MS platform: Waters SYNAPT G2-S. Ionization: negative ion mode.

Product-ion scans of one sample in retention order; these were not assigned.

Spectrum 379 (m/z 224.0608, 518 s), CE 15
79.956 (999)

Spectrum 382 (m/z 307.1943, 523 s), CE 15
96.959 (177), 119.049 (52), 125.034 (46), 125.939 (57), 176.846 (71), 176.965 (65), 183.011 (637), 184.022 (89), 187.043 (90), 199.170 (117), 226.838 (79), 251.075 (147), 265.086 (68), 307.194 (999)

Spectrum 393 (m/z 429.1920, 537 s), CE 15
102.936 (973), 102.952 (948), 104.930 (922), 112.986 (897), 160.901 (583), 162.898 (538), 201.022 (487), 221.034 (871), 234.830 (743), 297.150 (666), 318.782 (487), 336.876 (563), 341.211 (999), 385.187 (615)

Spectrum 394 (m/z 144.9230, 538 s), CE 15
99.926 (999), 111.101 (207)

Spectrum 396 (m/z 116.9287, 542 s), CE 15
61.148 (304), 64.493 (304), 99.927 (999), 100.924 (235), 116.930 (960)

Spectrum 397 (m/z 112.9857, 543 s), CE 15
97.929 (218), 99.926 (999)

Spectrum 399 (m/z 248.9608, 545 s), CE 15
167.185 (999), 180.067 (788), 205.158 (692)

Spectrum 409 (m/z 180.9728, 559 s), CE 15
85.413 (521), 119.052 (565), 166.867 (999)

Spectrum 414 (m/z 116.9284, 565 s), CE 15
99.925 (999), 99.929 (198), 100.923 (637), 116.928 (943)

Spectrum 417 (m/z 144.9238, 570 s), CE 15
99.926 (999), 100.935 (311)

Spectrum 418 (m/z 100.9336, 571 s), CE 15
83.930 (999)

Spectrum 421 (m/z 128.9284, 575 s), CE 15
77.415 (999)

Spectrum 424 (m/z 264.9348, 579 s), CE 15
106.095 (645), 113.987 (891), 118.028 (513), 131.040 (999), 131.878 (432), 144.904 (621), 177.943 (648), 185.030 (783)

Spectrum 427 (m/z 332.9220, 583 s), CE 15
112.985 (999), 116.931 (717), 191.932 (223), 244.914 (176), 265.052 (176), 265.150 (364), 272.090 (317), 290.096 (282)

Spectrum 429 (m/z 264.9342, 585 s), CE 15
79.019 (999), 96.959 (749), 99.926 (833), 108.020 (994), 112.984 (749), 116.932 (666), 158.102 (791), 195.227 (666), 219.099 (624)

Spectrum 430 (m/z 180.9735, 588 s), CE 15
61.171 (739), 144.083 (999)

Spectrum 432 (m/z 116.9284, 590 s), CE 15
58.554 (777), 99.927 (999), 109.168 (583), 116.926 (833)

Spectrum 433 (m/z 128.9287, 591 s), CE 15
61.562 (777), 85.286 (999)

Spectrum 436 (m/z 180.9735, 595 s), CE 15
51.625 (690), 112.920 (454), 113.368 (999), 123.937 (605)

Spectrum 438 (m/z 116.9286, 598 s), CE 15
69.388 (498), 81.581 (999), 94.885 (559)

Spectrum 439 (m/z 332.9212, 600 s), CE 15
112.988 (999), 122.058 (704), 167.032 (295), 189.126 (442), 205.158 (392), 265.147 (293), 267.072 (344), 273.065 (639), 286.192 (475)

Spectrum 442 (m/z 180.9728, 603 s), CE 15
74.390 (999)

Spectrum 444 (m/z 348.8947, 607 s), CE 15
108.924 (246), 112.986 (999), 113.989 (337), 114.933 (919), 194.031 (237), 205.086 (164), 217.966 (200), 233.990 (264), 262.154 (264), 303.180 (219), 307.169 (264), 321.124 (282)

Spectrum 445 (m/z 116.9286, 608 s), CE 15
68.004 (429), 93.921 (279), 99.925 (999), 99.933 (267), 116.927 (163)

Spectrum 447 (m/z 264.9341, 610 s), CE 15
99.926 (966), 100.933 (999), 102.954 (483), 178.963 (644)

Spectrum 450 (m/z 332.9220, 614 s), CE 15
96.969 (710), 214.916 (749), 249.110 (749), 306.115 (999), 314.777 (642), 326.295 (642)

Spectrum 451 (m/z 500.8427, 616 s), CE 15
85.949 (75), 112.986 (999), 113.103 (128), 115.996 (113), 116.928 (46), 157.013 (84), 218.916 (53), 232.924 (53), 235.925 (104), 272.982 (53), 356.322 (87), 465.096 (72), 471.083 (65), 495.009 (51)

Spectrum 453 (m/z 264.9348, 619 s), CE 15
95.003 (517), 112.984 (418), 112.987 (928), 135.010 (655), 154.947 (483), 167.040 (999), 188.056 (483), 189.018 (896), 219.980 (689), 248.952 (827)

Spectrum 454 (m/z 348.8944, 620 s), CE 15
93.030 (230), 100.934 (165), 102.947 (198), 112.984 (999), 162.933 (209), 304.111 (461)

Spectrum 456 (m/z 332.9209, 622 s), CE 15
68.998 (775), 76.933 (310), 112.988 (258), 121.920 (293), 171.069 (792), 184.864 (999), 225.868 (379), 227.965 (258), 257.072 (517), 260.880 (258), 275.165 (551), 286.246 (276)

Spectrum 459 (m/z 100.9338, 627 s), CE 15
68.280 (594), 100.931 (635), 100.935 (999)

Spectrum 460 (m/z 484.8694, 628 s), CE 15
112.986 (999), 172.958 (76), 175.960 (199), 180.973 (104), 181.049 (99), 216.859 (170), 232.930 (147), 235.907 (76), 238.093 (66), 253.027 (85), 332.132 (180), 339.198 (71)

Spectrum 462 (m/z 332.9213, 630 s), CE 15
102.940 (222), 112.987 (999), 173.978 (301), 197.891 (365), 202.045 (587), 227.203 (222)

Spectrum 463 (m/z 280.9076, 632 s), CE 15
101.131 (778), 145.078 (593), 218.829 (531), 235.132 (999), 240.056 (500)

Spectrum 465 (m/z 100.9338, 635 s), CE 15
83.932 (999)

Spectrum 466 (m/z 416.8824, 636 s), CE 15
112.986 (999), 159.030 (325), 162.032 (290), 216.989 (209), 222.875 (232), 270.942 (174), 273.908 (232), 284.841 (197), 311.166 (209), 374.244 (500), 375.265 (221), 391.849 (418)

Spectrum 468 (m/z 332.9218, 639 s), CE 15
112.983 (749), 164.184 (714), 238.020 (749), 244.055 (678), 266.960 (678), 289.999 (999), 297.903 (606), 314.005 (785)

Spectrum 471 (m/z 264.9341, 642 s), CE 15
116.930 (680), 122.964 (772), 140.106 (817), 182.794 (999), 197.099 (908)

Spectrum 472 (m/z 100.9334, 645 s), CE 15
96.230 (999)

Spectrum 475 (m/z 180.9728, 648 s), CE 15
51.623 (884), 91.960 (999), 123.008 (768)

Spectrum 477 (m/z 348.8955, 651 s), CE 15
99.926 (377), 109.065 (400), 112.983 (999), 118.037 (422), 141.069 (373), 161.993 (355), 199.050 (688), 203.037 (355), 274.103 (577), 275.899 (333), 284.269 (666), 322.330 (511)

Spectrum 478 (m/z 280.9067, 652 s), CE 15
116.928 (558), 131.036 (588), 135.955 (588), 149.942 (441), 167.025 (764), 196.061 (793), 218.829 (411), 224.135 (999), 251.048 (617)

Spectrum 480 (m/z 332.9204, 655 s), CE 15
92.929 (414), 112.985 (999), 141.092 (585), 175.075 (390), 180.064 (487), 209.080 (853), 217.992 (828), 219.057 (366), 289.104 (439), 290.099 (658), 329.235 (560)

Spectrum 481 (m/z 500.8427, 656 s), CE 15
68.996 (78), 94.919 (76), 100.933 (192), 108.926 (137), 112.985 (999), 128.038 (137), 144.921 (119), 147.004 (73), 209.081 (224), 248.960 (155), 250.960 (87), 267.140 (137), 438.049 (119), 439.216 (164)

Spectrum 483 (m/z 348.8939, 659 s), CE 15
97.929 (523), 100.934 (853), 102.948 (426), 116.928 (928), 183.856 (642), 201.856 (380), 283.080 (999), 303.845 (833)

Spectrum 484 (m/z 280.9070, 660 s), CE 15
194.015 (573), 209.000 (451), 223.035 (483), 227.049 (999), 239.066 (483)

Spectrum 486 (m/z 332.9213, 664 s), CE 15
56.033 (421), 68.996 (193), 111.027 (217), 147.070 (349), 150.960 (253), 162.986 (999), 173.002 (265), 173.068 (205), 244.989 (337), 262.104 (518), 269.208 (193)

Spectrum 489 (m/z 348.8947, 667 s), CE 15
106.925 (537), 112.985 (462), 135.045 (481), 136.891 (370), 164.045 (481), 200.230 (518), 205.123 (278), 265.144 (999), 310.146 (647)

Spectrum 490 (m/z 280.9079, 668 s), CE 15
99.926 (500), 149.060 (389), 152.999 (999), 159.959 (416), 202.009 (527), 237.030 (416)

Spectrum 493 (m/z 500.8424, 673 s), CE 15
100.932 (69), 112.985 (999), 113.990 (51), 114.012 (43), 128.959 (47), 159.062 (47), 185.006 (105), 231.052 (71), 248.956 (51), 248.964 (75), 259.962 (101), 326.915 (66), 457.255 (71), 466.039 (60)

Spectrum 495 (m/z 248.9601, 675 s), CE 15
119.048 (452), 150.035 (565), 163.079 (999), 176.974 (490), 181.054 (415), 205.120 (377), 209.097 (452), 234.113 (867)

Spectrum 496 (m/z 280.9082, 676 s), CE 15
137.001 (999), 147.081 (307), 151.001 (288), 176.050 (327), 179.009 (403), 196.083 (442), 199.856 (788), 239.091 (538)

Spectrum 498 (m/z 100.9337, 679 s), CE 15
60.427 (413), 83.929 (326), 100.934 (999)

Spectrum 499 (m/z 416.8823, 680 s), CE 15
80.966 (215), 97.043 (239), 102.931 (144), 111.962 (96), 112.985 (999), 125.941 (114), 196.070 (155), 214.967 (144), 226.962 (90), 317.259 (168), 376.251 (257)

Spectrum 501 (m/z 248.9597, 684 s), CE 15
76.915 (648), 134.067 (442), 148.055 (469), 155.014 (999), 205.122 (913), 216.862 (854)

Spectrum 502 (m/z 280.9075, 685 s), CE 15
105.050 (603), 106.036 (672), 112.983 (999), 130.042 (445), 174.078 (465), 180.092 (344)

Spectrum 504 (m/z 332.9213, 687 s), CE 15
112.986 (599), 142.000 (999), 216.026 (509), 231.121 (291), 246.961 (291)

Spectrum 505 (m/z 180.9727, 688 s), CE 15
93.908 (866), 119.050 (999)

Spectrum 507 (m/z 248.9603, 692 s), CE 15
100.026 (999), 118.914 (451), 147.048 (548), 154.992 (612), 158.965 (516), 181.048 (516), 192.032 (967), 205.155 (612), 207.054 (644)

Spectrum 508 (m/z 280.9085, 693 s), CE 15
137.895 (562), 163.070 (999), 185.675 (874), 236.994 (437)

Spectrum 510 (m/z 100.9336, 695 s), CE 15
58.767 (999)

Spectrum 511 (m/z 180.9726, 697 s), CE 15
99.925 (960), 119.051 (967), 120.217 (774), 123.007 (999), 130.431 (838)

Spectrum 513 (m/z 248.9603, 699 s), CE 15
120.019 (999), 155.037 (559), 159.960 (599)

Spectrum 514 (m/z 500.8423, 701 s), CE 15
94.925 (165), 112.985 (999), 149.115 (165), 179.034 (187), 236.908 (264), 241.860 (253), 248.962 (154), 266.935 (220), 286.928 (220), 287.954 (253), 353.805 (187), 386.810 (209), 406.051 (209), 458.796 (154)

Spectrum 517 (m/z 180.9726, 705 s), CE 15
109.018 (832), 119.047 (749), 146.270 (999)

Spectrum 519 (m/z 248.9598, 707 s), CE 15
58.962 (999), 148.053 (941), 155.109 (765), 182.046 (647), 205.161 (912), 210.094 (706)

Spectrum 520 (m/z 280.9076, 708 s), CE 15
91.020 (468), 178.052 (522), 189.961 (999), 214.051 (593), 267.069 (905)

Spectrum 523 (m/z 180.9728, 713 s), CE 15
54.484 (999), 119.053 (391)

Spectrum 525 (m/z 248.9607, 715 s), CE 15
95.951 (762), 170.834 (999), 171.031 (657), 185.086 (683), 190.971 (815), 211.039 (683), 234.089 (394), 234.117 (473)

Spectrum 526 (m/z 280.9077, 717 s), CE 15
109.935 (326), 110.935 (387), 153.009 (326), 189.965 (326), 193.105 (326), 198.027 (530), 213.015 (469), 225.983 (999)

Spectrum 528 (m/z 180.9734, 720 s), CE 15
109.018 (999)

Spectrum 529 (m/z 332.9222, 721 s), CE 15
100.042 (411), 129.091 (610), 231.975 (588), 237.103 (588), 255.232 (441), 265.148 (999), 272.087 (940), 298.837 (558), 309.108 (823), 314.003 (470)

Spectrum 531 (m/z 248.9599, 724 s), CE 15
159.890 (832), 182.218 (832), 217.950 (944), 220.098 (777), 234.110 (999)

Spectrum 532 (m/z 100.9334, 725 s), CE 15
68.207 (637), 100.933 (999)

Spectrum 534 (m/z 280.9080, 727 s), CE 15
75.005 (615), 116.932 (346), 134.048 (365), 161.907 (346), 162.067 (999), 169.062 (269), 190.943 (288), 226.046 (577), 240.099 (615)

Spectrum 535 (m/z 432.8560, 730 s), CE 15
112.987 (999), 136.910 (142), 205.828 (325), 302.984 (183), 316.125 (225), 331.251 (325), 369.087 (133), 406.436 (241), 407.394 (158)

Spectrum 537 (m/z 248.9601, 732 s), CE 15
104.058 (621), 112.983 (864), 138.019 (945), 141.058 (513), 161.093 (754), 170.951 (999), 191.095 (540), 206.965 (483)

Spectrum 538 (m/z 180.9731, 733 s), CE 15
97.706 (555), 123.176 (629), 164.033 (999)

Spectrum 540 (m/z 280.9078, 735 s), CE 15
135.045 (627), 151.042 (705), 179.008 (607), 182.048 (588), 182.077 (960), 197.083 (274), 201.998 (999), 222.071 (842), 236.131 (685)

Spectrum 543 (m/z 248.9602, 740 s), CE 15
91.029 (254), 94.038 (288), 152.028 (406), 165.036 (288), 170.034 (322), 205.122 (288), 234.113 (356), 235.083 (999)

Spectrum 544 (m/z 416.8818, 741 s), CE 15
89.026 (222), 100.934 (204), 112.987 (999), 130.088 (240), 169.928 (481), 206.908 (231), 269.810 (148), 349.208 (351)

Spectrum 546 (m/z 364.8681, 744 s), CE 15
54.966 (483), 112.985 (806), 128.962 (870), 146.058 (967), 173.980 (999), 180.992 (709), 205.159 (773), 239.080 (483), 239.141 (677), 241.046 (516), 276.004 (516), 301.765 (516), 318.947 (516)

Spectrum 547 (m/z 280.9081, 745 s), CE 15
54.037 (717), 109.041 (435), 129.022 (615), 169.068 (999)

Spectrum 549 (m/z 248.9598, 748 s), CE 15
108.952 (999), 160.016 (333), 175.969 (607), 204.952 (568), 206.981 (313)

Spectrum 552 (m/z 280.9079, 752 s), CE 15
92.026 (628), 145.914 (999), 169.060 (485), 212.047 (856)

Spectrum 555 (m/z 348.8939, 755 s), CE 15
112.985 (533), 145.914 (566), 166.994 (566), 178.048 (899), 194.123 (500), 197.020 (533), 213.074 (899), 231.043 (633), 237.056 (533), 256.058 (833), 265.149 (633), 282.997 (999)

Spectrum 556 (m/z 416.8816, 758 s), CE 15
112.985 (999), 116.926 (281), 167.032 (234), 173.890 (348), 190.994 (258), 208.058 (370), 218.062 (258), 267.952 (449), 289.090 (180), 297.247 (370), 355.114 (157), 373.290 (449), 374.243 (180)

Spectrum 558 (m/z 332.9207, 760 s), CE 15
88.097 (368), 97.878 (447), 112.985 (999), 167.035 (500), 253.102 (657)

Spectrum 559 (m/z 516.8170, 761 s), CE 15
100.933 (65), 102.940 (47), 104.954 (56), 111.125 (62), 112.985 (999), 113.124 (106), 196.917 (108), 213.013 (97), 231.931 (65), 264.931 (114), 291.802 (79), 306.829 (65), 417.201 (53), 490.092 (120)

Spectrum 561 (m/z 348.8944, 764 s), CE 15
112.985 (999), 129.649 (334), 278.032 (556), 286.107 (556)

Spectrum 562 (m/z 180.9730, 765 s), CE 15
121.027 (999), 165.038 (725)
